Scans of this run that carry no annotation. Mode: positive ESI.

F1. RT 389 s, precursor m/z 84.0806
84.044;31
84.056;8
84.064;14
84.081;100

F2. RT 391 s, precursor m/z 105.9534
82.938;40
88.075;100

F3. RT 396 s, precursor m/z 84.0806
82.870;2
84.044;33
84.056;10
84.064;22
84.081;100

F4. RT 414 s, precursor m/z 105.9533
79.054;51
88.076;100
105.953;45

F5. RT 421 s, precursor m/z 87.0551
82.100;3
87.055;100

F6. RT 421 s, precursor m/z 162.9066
86.043;13
95.086;17
105.033;100
135.080;19

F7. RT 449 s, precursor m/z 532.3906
263.047;6
263.083;10
319.109;9
319.145;32
375.170;18
375.209;100
431.273;50
487.336;54

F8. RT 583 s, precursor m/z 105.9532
78.997;3
82.938;13
105.954;100

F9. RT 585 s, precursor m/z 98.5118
77.999;8
87.004;100
90.948;14
96.009;7

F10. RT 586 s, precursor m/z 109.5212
77.999;11
86.006;5
87.004;100
96.009;7

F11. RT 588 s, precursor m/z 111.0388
79.018;6
87.004;23
88.004;100
97.009;44

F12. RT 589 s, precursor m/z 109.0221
77.001;8
86.006;100
95.011;9

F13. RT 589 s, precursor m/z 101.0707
87.015;4
89.002;5
90.000;2
101.071;100

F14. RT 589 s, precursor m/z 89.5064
77.999;9
87.004;100

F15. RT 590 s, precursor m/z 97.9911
77.999;8
86.006;5
87.004;100
90.947;34
96.009;9

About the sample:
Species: Homo sapiens
Mass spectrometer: Q Exactive
Study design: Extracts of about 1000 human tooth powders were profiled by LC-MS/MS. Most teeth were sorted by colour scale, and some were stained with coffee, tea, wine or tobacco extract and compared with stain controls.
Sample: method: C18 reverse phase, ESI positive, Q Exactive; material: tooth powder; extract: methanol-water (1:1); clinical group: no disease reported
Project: phase2 1000 teeth
Keywords: Teeth, Stains
